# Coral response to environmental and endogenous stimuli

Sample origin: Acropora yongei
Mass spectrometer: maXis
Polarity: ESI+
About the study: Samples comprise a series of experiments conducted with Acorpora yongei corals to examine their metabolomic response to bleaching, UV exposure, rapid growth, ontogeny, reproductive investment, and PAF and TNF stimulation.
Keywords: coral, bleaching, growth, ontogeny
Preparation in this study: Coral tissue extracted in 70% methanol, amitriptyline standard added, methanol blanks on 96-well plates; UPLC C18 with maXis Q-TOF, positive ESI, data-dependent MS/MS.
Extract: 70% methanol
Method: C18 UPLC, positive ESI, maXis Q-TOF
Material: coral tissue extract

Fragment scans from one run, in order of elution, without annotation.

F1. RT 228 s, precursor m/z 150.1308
add_peak(150.128, 8)
add_peak(136.106, 17)
add_peak(135.104, 100)
add_peak(134.096, 41)
add_peak(132.080, 4)
add_peak(120.080, 26)
add_peak(118.066, 3)
add_peak(108.080, 5)
add_peak(107.074, 13)

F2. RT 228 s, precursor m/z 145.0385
add_peak(135.942, 18)
add_peak(133.981, 19)
add_peak(124.011, 17)
add_peak(123.965, 16)
add_peak(122.020, 31)
add_peak(116.929, 17)
add_peak(115.966, 28)
add_peak(106.965, 25)
add_peak(105.942, 14)
add_peak(104.008, 100)

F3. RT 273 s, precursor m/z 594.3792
add_peak(578.370, 18)
add_peak(577.352, 58)
add_peak(576.345, 100)
add_peak(559.337, 18)
add_peak(558.340, 28)
add_peak(462.358, 21)
add_peak(461.181, 14)
add_peak(457.836, 14)
add_peak(446.958, 15)
add_peak(427.480, 16)
add_peak(424.453, 20)
add_peak(419.209, 16)
add_peak(391.124, 15)
add_peak(373.848, 16)
add_peak(352.184, 17)
add_peak(349.206, 19)
add_peak(327.858, 15)
add_peak(289.099, 16)
add_peak(266.177, 15)
add_peak(228.953, 18)
add_peak(228.168, 14)
add_peak(169.149, 17)
add_peak(168.978, 16)
add_peak(132.103, 32)
add_peak(129.056, 16)
add_peak(105.104, 16)
add_peak(104.108, 66)
add_peak(95.047, 17)

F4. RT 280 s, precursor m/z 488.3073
add_peak(486.265, 25)
add_peak(470.290, 56)
add_peak(460.904, 26)
add_peak(430.296, 30)
add_peak(418.420, 27)
add_peak(414.272, 49)
add_peak(413.303, 29)
add_peak(413.265, 100)
add_peak(403.317, 24)
add_peak(395.415, 25)
add_peak(395.264, 33)
add_peak(376.142, 25)
add_peak(343.913, 26)
add_peak(335.812, 30)
add_peak(333.170, 28)
add_peak(330.190, 24)
add_peak(312.754, 24)
add_peak(293.130, 25)
add_peak(273.023, 23)
add_peak(267.117, 23)
add_peak(251.918, 30)
add_peak(209.133, 22)
add_peak(201.065, 28)
add_peak(160.993, 29)
add_peak(158.081, 27)
add_peak(137.093, 22)
add_peak(131.042, 22)
add_peak(117.058, 29)

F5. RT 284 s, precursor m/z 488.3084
add_peak(471.331, 52)
add_peak(471.277, 54)
add_peak(470.289, 95)
add_peak(416.329, 62)
add_peak(415.854, 64)
add_peak(414.283, 56)
add_peak(401.237, 56)
add_peak(392.846, 58)
add_peak(390.919, 61)
add_peak(390.809, 53)
add_peak(388.362, 74)
add_peak(378.859, 62)
add_peak(354.204, 51)
add_peak(348.875, 61)
add_peak(330.866, 54)
add_peak(325.171, 100)
add_peak(292.078, 96)
add_peak(283.962, 52)
add_peak(283.158, 58)
add_peak(277.941, 53)
add_peak(232.053, 51)
add_peak(207.040, 51)
add_peak(202.138, 54)
add_peak(181.083, 59)
add_peak(176.969, 79)
add_peak(153.090, 72)
add_peak(123.076, 51)
add_peak(123.037, 51)

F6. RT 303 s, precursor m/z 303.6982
add_peak(290.930, 17)
add_peak(280.941, 15)
add_peak(258.039, 12)
add_peak(238.000, 13)
add_peak(235.241, 13)
add_peak(232.924, 12)
add_peak(222.985, 15)
add_peak(200.943, 14)
add_peak(199.097, 13)
add_peak(192.138, 12)
add_peak(187.134, 14)
add_peak(186.077, 14)
add_peak(184.074, 100)
add_peak(182.126, 12)
add_peak(179.145, 15)
add_peak(177.032, 15)
add_peak(165.128, 13)
add_peak(156.082, 16)
add_peak(153.127, 13)
add_peak(153.095, 16)
add_peak(151.036, 14)
add_peak(149.137, 12)
add_peak(124.997, 37)
add_peak(109.104, 14)
add_peak(107.964, 16)
add_peak(105.068, 12)
add_peak(99.080, 14)
add_peak(98.989, 13)

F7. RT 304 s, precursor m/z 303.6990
add_peak(287.126, 16)
add_peak(264.203, 14)
add_peak(263.909, 17)
add_peak(263.169, 14)
add_peak(249.055, 14)
add_peak(241.107, 17)
add_peak(240.101, 14)
add_peak(229.164, 20)
add_peak(222.869, 14)
add_peak(220.927, 20)
add_peak(201.081, 16)
add_peak(191.149, 13)
add_peak(184.075, 100)
add_peak(183.097, 13)
add_peak(181.120, 13)
add_peak(169.087, 17)
add_peak(163.149, 21)
add_peak(159.112, 14)
add_peak(153.129, 17)
add_peak(151.104, 19)
add_peak(134.103, 15)
add_peak(129.040, 20)
add_peak(124.995, 16)
add_peak(121.098, 19)
add_peak(117.073, 16)
add_peak(109.062, 13)
add_peak(104.107, 20)
add_peak(95.086, 16)

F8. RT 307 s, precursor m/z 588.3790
add_peak(570.372, 13)
add_peak(529.342, 7)
add_peak(523.192, 8)
add_peak(471.837, 8)
add_peak(420.971, 7)
add_peak(405.297, 17)
add_peak(403.284, 7)
add_peak(401.153, 9)
add_peak(387.292, 9)
add_peak(366.916, 9)
add_peak(337.232, 7)
add_peak(331.265, 7)
add_peak(303.271, 7)
add_peak(295.079, 7)
add_peak(278.220, 10)
add_peak(266.054, 11)
add_peak(243.114, 9)
add_peak(237.183, 7)
add_peak(204.912, 8)
add_peak(191.179, 7)
add_peak(185.075, 7)
add_peak(184.074, 100)
add_peak(178.050, 7)
add_peak(161.091, 8)
add_peak(159.077, 7)
add_peak(146.102, 7)
add_peak(104.106, 13)
add_peak(97.066, 8)

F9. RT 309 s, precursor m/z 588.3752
add_peak(570.350, 15)
add_peak(505.104, 12)
add_peak(487.278, 13)
add_peak(465.826, 12)
add_peak(448.782, 13)
add_peak(405.299, 47)
add_peak(376.276, 11)
add_peak(375.285, 11)
add_peak(351.147, 12)
add_peak(350.275, 10)
add_peak(331.265, 19)
add_peak(319.964, 11)
add_peak(316.878, 11)
add_peak(292.122, 11)
add_peak(281.142, 11)
add_peak(279.187, 12)
add_peak(245.092, 10)
add_peak(239.140, 10)
add_peak(238.104, 15)
add_peak(210.112, 13)
add_peak(187.104, 11)
add_peak(185.073, 11)
add_peak(184.072, 100)
add_peak(181.088, 14)
add_peak(163.075, 11)
add_peak(147.112, 11)
add_peak(118.974, 12)
add_peak(104.107, 14)

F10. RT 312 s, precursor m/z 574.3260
add_peak(503.860, 7)
add_peak(493.244, 9)
add_peak(465.817, 9)
add_peak(449.235, 10)
add_peak(449.210, 12)
add_peak(448.824, 8)
add_peak(448.230, 8)
add_peak(446.294, 7)
add_peak(445.962, 8)
add_peak(445.248, 7)
add_peak(430.194, 10)
add_peak(427.209, 8)
add_peak(415.144, 7)
add_peak(412.828, 7)
add_peak(363.182, 8)
add_peak(319.192, 9)
add_peak(307.193, 9)
add_peak(293.979, 8)
add_peak(292.197, 7)
add_peak(245.129, 9)
add_peak(239.155, 9)
add_peak(235.134, 9)
add_peak(224.098, 10)
add_peak(204.044, 12)
add_peak(184.073, 100)
add_peak(142.041, 7)
add_peak(124.998, 10)
add_peak(107.035, 9)

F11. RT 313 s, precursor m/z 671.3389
add_peak(669.294, 66)
add_peak(649.406, 76)
add_peak(606.141, 66)
add_peak(577.286, 84)
add_peak(538.262, 63)
add_peak(507.260, 61)
add_peak(488.878, 66)
add_peak(483.095, 87)
add_peak(473.243, 66)
add_peak(439.792, 61)
add_peak(434.338, 71)
add_peak(427.089, 68)
add_peak(368.220, 89)
add_peak(354.226, 67)
add_peak(353.141, 80)
add_peak(345.664, 61)
add_peak(344.140, 80)
add_peak(299.212, 62)
add_peak(280.985, 72)
add_peak(262.085, 61)
add_peak(253.110, 78)
add_peak(207.126, 63)
add_peak(191.028, 71)
add_peak(181.096, 100)
add_peak(163.080, 78)
add_peak(153.058, 68)
add_peak(135.049, 68)
add_peak(97.033, 92)

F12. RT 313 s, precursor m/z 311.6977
add_peak(289.925, 17)
add_peak(282.916, 22)
add_peak(266.105, 21)
add_peak(261.017, 21)
add_peak(258.153, 18)
add_peak(248.876, 20)
add_peak(246.149, 23)
add_peak(243.105, 17)
add_peak(232.930, 21)
add_peak(185.079, 16)
add_peak(184.072, 100)
add_peak(182.102, 18)
add_peak(181.118, 19)
add_peak(165.122, 16)
add_peak(149.132, 19)
add_peak(147.118, 20)
add_peak(143.971, 16)
add_peak(139.074, 15)
add_peak(138.066, 18)
add_peak(137.063, 22)
add_peak(130.998, 15)
add_peak(124.998, 16)
add_peak(117.992, 20)
add_peak(117.088, 18)
add_peak(117.067, 16)
add_peak(111.042, 21)
add_peak(109.106, 22)
add_peak(104.109, 20)

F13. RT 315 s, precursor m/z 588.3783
add_peak(570.357, 9)
add_peak(503.274, 16)
add_peak(486.298, 7)
add_peak(468.432, 8)
add_peak(421.216, 7)
add_peak(418.303, 13)
add_peak(416.305, 8)
add_peak(407.299, 7)
add_peak(405.306, 15)
add_peak(400.910, 7)
add_peak(397.839, 9)
add_peak(397.209, 8)
add_peak(391.218, 8)
add_peak(372.245, 9)
add_peak(339.160, 8)
add_peak(333.292, 8)
add_peak(331.261, 11)
add_peak(309.030, 7)
add_peak(236.127, 7)
add_peak(231.160, 9)
add_peak(211.132, 7)
add_peak(197.158, 8)
add_peak(184.074, 100)
add_peak(173.030, 7)
add_peak(133.100, 8)
add_peak(125.000, 15)
add_peak(117.069, 8)
add_peak(104.105, 15)

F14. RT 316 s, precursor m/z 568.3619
add_peak(550.269, 8)
add_peak(517.799, 9)
add_peak(508.795, 8)
add_peak(443.251, 21)
add_peak(442.242, 100)
add_peak(439.071, 8)
add_peak(437.855, 8)
add_peak(415.964, 8)
add_peak(414.259, 8)
add_peak(412.808, 7)
add_peak(405.302, 7)
add_peak(394.861, 8)
add_peak(365.172, 11)
add_peak(327.192, 7)
add_peak(325.111, 7)
add_peak(314.961, 10)
add_peak(290.200, 8)
add_peak(285.157, 8)
add_peak(239.122, 7)
add_peak(237.981, 9)
add_peak(225.106, 8)
add_peak(217.157, 7)
add_peak(205.120, 7)
add_peak(179.109, 10)
add_peak(175.047, 9)
add_peak(132.101, 15)
add_peak(123.079, 8)
add_peak(104.109, 15)

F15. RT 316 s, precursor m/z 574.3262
add_peak(572.296, 8)
add_peak(556.153, 8)
add_peak(516.070, 8)
add_peak(513.213, 8)
add_peak(448.210, 16)
add_peak(447.931, 7)
add_peak(442.481, 10)
add_peak(435.272, 8)
add_peak(368.179, 8)
add_peak(367.202, 8)
add_peak(336.859, 10)
add_peak(335.910, 7)
add_peak(333.079, 8)
add_peak(312.128, 11)
add_peak(312.071, 11)
add_peak(307.155, 8)
add_peak(301.137, 8)
add_peak(273.184, 7)
add_peak(240.061, 8)
add_peak(233.107, 8)
add_peak(226.946, 8)
add_peak(205.086, 9)
add_peak(185.079, 8)
add_peak(184.074, 100)
add_peak(157.003, 8)
add_peak(155.072, 8)
add_peak(132.108, 7)
add_peak(124.998, 11)

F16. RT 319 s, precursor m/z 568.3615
add_peak(469.958, 15)
add_peak(465.229, 18)
add_peak(463.269, 18)
add_peak(451.814, 15)
add_peak(447.257, 15)
add_peak(443.251, 22)
add_peak(442.240, 100)
add_peak(424.773, 15)
add_peak(411.200, 16)
add_peak(393.315, 24)
add_peak(361.206, 18)
add_peak(360.203, 15)
add_peak(351.173, 15)
add_peak(347.001, 15)
add_peak(345.164, 17)
add_peak(338.142, 17)
add_peak(306.158, 15)
add_peak(299.164, 17)
add_peak(295.147, 15)
add_peak(292.946, 17)
add_peak(280.080, 15)
add_peak(277.135, 17)
add_peak(251.126, 16)
add_peak(134.107, 15)
add_peak(132.102, 14)
add_peak(123.043, 18)
add_peak(107.968, 16)
add_peak(104.106, 16)

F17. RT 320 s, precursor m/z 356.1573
add_peak(356.159, 25)
add_peak(331.156, 27)
add_peak(313.145, 53)
add_peak(311.067, 45)
add_peak(299.911, 21)
add_peak(293.052, 64)
add_peak(276.119, 21)
add_peak(275.125, 100)
add_peak(268.790, 25)
add_peak(250.095, 25)
add_peak(243.142, 21)
add_peak(237.062, 46)
add_peak(228.057, 43)
add_peak(219.060, 21)
add_peak(212.107, 20)
add_peak(200.040, 26)
add_peak(194.095, 59)
add_peak(191.041, 30)
add_peak(182.030, 26)
add_peak(158.997, 34)
add_peak(157.038, 24)
add_peak(156.037, 54)
add_peak(149.013, 22)
add_peak(147.031, 28)
add_peak(142.999, 23)
add_peak(136.025, 22)
add_peak(131.003, 51)
add_peak(110.977, 22)

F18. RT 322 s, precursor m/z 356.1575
add_peak(313.142, 25)
add_peak(311.065, 39)
add_peak(293.055, 62)
add_peak(279.045, 16)
add_peak(276.126, 21)
add_peak(275.122, 100)
add_peak(273.032, 17)
add_peak(266.115, 13)
add_peak(243.015, 15)
add_peak(237.060, 22)
add_peak(228.058, 56)
add_peak(219.014, 15)
add_peak(201.006, 18)
add_peak(194.096, 52)
add_peak(191.039, 32)
add_peak(183.042, 13)
add_peak(182.031, 22)
add_peak(177.006, 24)
add_peak(173.016, 16)
add_peak(158.996, 18)
add_peak(156.036, 63)
add_peak(147.030, 56)
add_peak(144.026, 12)
add_peak(138.049, 13)
add_peak(133.101, 14)
add_peak(131.002, 35)
add_peak(117.073, 20)
add_peak(112.991, 13)

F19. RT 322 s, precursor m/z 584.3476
add_peak(545.233, 16)
add_peak(527.183, 17)
add_peak(507.278, 14)
add_peak(491.782, 16)
add_peak(457.185, 17)
add_peak(453.211, 18)
add_peak(432.101, 14)
add_peak(406.460, 14)
add_peak(395.200, 14)
add_peak(383.206, 17)
add_peak(381.226, 18)
add_peak(356.154, 20)
add_peak(293.055, 16)
add_peak(291.208, 14)
add_peak(275.191, 14)
add_peak(211.091, 14)
add_peak(209.112, 24)
add_peak(185.078, 32)
add_peak(184.073, 100)
add_peak(183.825, 15)
add_peak(179.069, 19)
add_peak(163.078, 16)
add_peak(161.099, 17)
add_peak(125.056, 19)
add_peak(125.003, 18)
add_peak(109.096, 14)
add_peak(104.103, 16)
add_peak(95.092, 22)

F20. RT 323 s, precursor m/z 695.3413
add_peak(693.365, 80)
add_peak(648.546, 68)
add_peak(608.290, 65)
add_peak(577.823, 80)
add_peak(566.341, 65)
add_peak(535.238, 61)
add_peak(524.829, 84)
add_peak(511.245, 69)
add_peak(504.253, 61)
add_peak(500.084, 60)
add_peak(438.196, 63)
add_peak(421.237, 91)
add_peak(421.143, 81)
add_peak(406.212, 63)
add_peak(393.948, 80)
add_peak(356.143, 73)
add_peak(329.991, 60)
add_peak(329.081, 61)
add_peak(323.183, 60)
add_peak(307.005, 100)
add_peak(293.007, 72)
add_peak(291.120, 69)
add_peak(267.188, 59)
add_peak(233.055, 59)
add_peak(225.163, 65)
add_peak(179.051, 67)
add_peak(137.090, 76)
add_peak(119.085, 61)

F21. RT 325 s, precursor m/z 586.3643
add_peak(583.383, 7)
add_peak(568.333, 6)
add_peak(566.312, 9)
add_peak(511.258, 7)
add_peak(478.079, 6)
add_peak(454.543, 6)
add_peak(454.306, 6)
add_peak(433.008, 6)
add_peak(409.330, 6)
add_peak(404.253, 6)
add_peak(388.198, 7)
add_peak(359.177, 6)
add_peak(351.815, 7)
add_peak(311.235, 6)
add_peak(284.097, 6)
add_peak(278.988, 7)
add_peak(277.181, 8)
add_peak(239.122, 6)
add_peak(207.143, 6)
add_peak(187.153, 6)
add_peak(186.088, 9)
add_peak(186.044, 6)
add_peak(185.075, 11)
add_peak(184.073, 100)
add_peak(179.072, 6)
add_peak(104.105, 20)
add_peak(98.987, 7)
add_peak(95.088, 8)

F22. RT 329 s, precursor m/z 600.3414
add_peak(597.062, 7)
add_peak(516.097, 9)
add_peak(513.149, 8)
add_peak(474.219, 21)
add_peak(463.809, 8)
add_peak(447.013, 7)
add_peak(439.784, 7)
add_peak(431.245, 7)
add_peak(428.151, 8)
add_peak(421.919, 6)
add_peak(408.831, 7)
add_peak(399.274, 7)
add_peak(376.913, 7)
add_peak(364.860, 9)
add_peak(355.216, 7)
add_peak(332.221, 7)
add_peak(312.127, 7)
add_peak(275.032, 8)
add_peak(258.114, 6)
add_peak(241.104, 7)
add_peak(221.152, 7)
add_peak(213.111, 6)
add_peak(211.098, 7)
add_peak(186.076, 7)
add_peak(184.074, 100)
add_peak(163.111, 6)
add_peak(112.078, 7)
add_peak(104.104, 13)

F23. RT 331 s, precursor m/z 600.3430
add_peak(582.323, 7)
add_peak(566.319, 6)
add_peak(554.244, 6)
add_peak(514.809, 6)
add_peak(448.778, 6)
add_peak(423.208, 7)
add_peak(397.467, 6)
add_peak(385.283, 6)
add_peak(378.995, 6)
add_peak(354.193, 6)
add_peak(352.152, 6)
add_peak(315.155, 6)
add_peak(299.110, 12)
add_peak(278.177, 6)
add_peak(262.898, 6)
add_peak(220.011, 6)
add_peak(203.149, 6)
add_peak(199.097, 8)
add_peak(185.079, 13)
add_peak(184.073, 100)
add_peak(168.048, 8)
add_peak(155.099, 6)
add_peak(124.999, 13)
add_peak(123.079, 7)
add_peak(121.102, 6)
add_peak(105.112, 7)
add_peak(104.109, 18)
add_peak(49.948, 6)

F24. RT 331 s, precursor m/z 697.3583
add_peak(694.384, 41)
add_peak(694.345, 41)
add_peak(693.409, 48)
add_peak(610.530, 52)
add_peak(580.154, 61)
add_peak(576.340, 60)
add_peak(549.112, 49)
add_peak(537.293, 40)
add_peak(535.291, 70)
add_peak(515.533, 52)
add_peak(474.903, 47)
add_peak(401.477, 40)
add_peak(393.036, 51)
add_peak(381.180, 42)
add_peak(373.237, 48)
add_peak(365.172, 44)
add_peak(358.161, 100)
add_peak(357.159, 87)
add_peak(347.090, 42)
add_peak(295.157, 46)
add_peak(291.161, 41)
add_peak(276.133, 78)
add_peak(273.085, 41)
add_peak(247.165, 49)
add_peak(239.085, 42)
add_peak(169.084, 50)
add_peak(146.982, 40)
add_peak(136.006, 41)

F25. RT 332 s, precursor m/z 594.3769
add_peak(560.371, 17)
add_peak(468.258, 100)
add_peak(441.280, 17)
add_peak(428.229, 17)
add_peak(427.267, 17)
add_peak(411.297, 18)
add_peak(407.303, 26)
add_peak(391.262, 18)
add_peak(391.144, 18)
add_peak(387.219, 40)
add_peak(381.152, 18)
add_peak(376.311, 21)
add_peak(346.186, 66)
add_peak(337.159, 17)
add_peak(307.155, 17)
add_peak(306.153, 44)
add_peak(294.150, 17)
add_peak(277.099, 18)
add_peak(265.105, 17)
add_peak(262.057, 21)
add_peak(238.080, 18)
add_peak(237.070, 17)
add_peak(173.017, 17)
add_peak(150.098, 18)
add_peak(133.105, 16)
add_peak(132.102, 93)
add_peak(129.069, 18)
add_peak(104.108, 24)

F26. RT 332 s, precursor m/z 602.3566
add_peak(587.280, 10)
add_peak(471.483, 8)
add_peak(417.386, 10)
add_peak(395.215, 11)
add_peak(389.190, 10)
add_peak(389.128, 9)
add_peak(353.164, 9)
add_peak(343.009, 8)
add_peak(334.096, 11)
add_peak(333.155, 9)
add_peak(310.919, 8)
add_peak(300.119, 11)
add_peak(290.044, 12)
add_peak(226.087, 11)
add_peak(223.086, 10)
add_peak(189.078, 10)
add_peak(186.077, 14)
add_peak(185.072, 15)
add_peak(184.073, 100)
add_peak(177.122, 11)
add_peak(159.120, 9)
add_peak(150.125, 10)
add_peak(148.084, 10)
add_peak(133.128, 9)
add_peak(125.101, 9)
add_peak(104.105, 8)
add_peak(98.983, 8)
add_peak(47.987, 12)

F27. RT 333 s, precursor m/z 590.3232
add_peak(505.272, 9)
add_peak(504.279, 12)
add_peak(503.275, 33)
add_peak(489.042, 7)
add_peak(485.260, 25)
add_peak(468.263, 26)
add_peak(449.129, 9)
add_peak(428.408, 8)
add_peak(418.301, 16)
add_peak(406.307, 29)
add_peak(405.297, 53)
add_peak(387.289, 10)
add_peak(349.274, 11)
add_peak(341.158, 7)
add_peak(332.267, 17)
add_peak(331.264, 25)
add_peak(289.221, 13)
add_peak(281.202, 7)
add_peak(260.056, 15)
add_peak(242.048, 9)
add_peak(209.156, 7)
add_peak(207.103, 7)
add_peak(184.073, 100)
add_peak(183.057, 7)
add_peak(173.024, 8)
add_peak(139.074, 7)
add_peak(123.079, 12)
add_peak(106.049, 9)

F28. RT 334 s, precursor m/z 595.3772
add_peak(505.281, 15)
add_peak(486.255, 13)
add_peak(485.273, 13)
add_peak(470.273, 22)
add_peak(469.261, 26)
add_peak(468.255, 100)
add_peak(467.430, 13)
add_peak(455.227, 12)
add_peak(431.870, 13)
add_peak(428.247, 14)
add_peak(410.451, 13)
add_peak(406.304, 20)
add_peak(403.241, 14)
add_peak(402.954, 13)
add_peak(399.080, 13)
add_peak(388.304, 12)
add_peak(375.212, 14)
add_peak(374.237, 18)
add_peak(331.146, 14)
add_peak(323.158, 13)
add_peak(295.230, 13)
add_peak(293.209, 13)
add_peak(279.067, 13)
add_peak(249.106, 12)
add_peak(245.157, 14)
add_peak(143.090, 16)
add_peak(132.101, 42)
add_peak(104.106, 29)

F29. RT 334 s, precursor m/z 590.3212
add_peak(588.500, 12)
add_peak(588.366, 23)
add_peak(588.244, 11)
add_peak(573.300, 14)
add_peak(571.383, 13)
add_peak(571.348, 11)
add_peak(570.356, 20)
add_peak(504.272, 10)
add_peak(503.278, 39)
add_peak(486.272, 10)
add_peak(485.258, 24)
add_peak(436.094, 10)
add_peak(419.315, 10)
add_peak(413.819, 10)
add_peak(405.302, 37)
add_peak(389.288, 10)
add_peak(387.288, 28)
add_peak(364.974, 13)
add_peak(332.160, 9)
add_peak(331.260, 31)
add_peak(285.204, 10)
add_peak(185.078, 10)
add_peak(184.074, 100)
add_peak(173.017, 12)
add_peak(147.114, 9)
add_peak(119.084, 16)
add_peak(112.994, 9)
add_peak(104.105, 28)

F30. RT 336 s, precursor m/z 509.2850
add_peak(507.295, 41)
add_peak(489.268, 40)
add_peak(376.903, 44)
add_peak(371.250, 41)
add_peak(360.909, 41)
add_peak(354.206, 42)
add_peak(352.871, 38)
add_peak(350.937, 37)
add_peak(349.246, 41)
add_peak(335.358, 47)
add_peak(310.960, 43)
add_peak(309.078, 37)
add_peak(307.147, 44)
add_peak(297.095, 36)
add_peak(295.143, 52)
add_peak(294.866, 47)
add_peak(289.146, 42)
add_peak(261.183, 38)
add_peak(224.136, 41)
add_peak(213.163, 35)
add_peak(149.054, 43)
add_peak(137.127, 52)
add_peak(133.096, 48)
add_peak(132.104, 79)
add_peak(127.109, 37)
add_peak(105.891, 40)
add_peak(104.107, 100)
add_peak(83.011, 41)
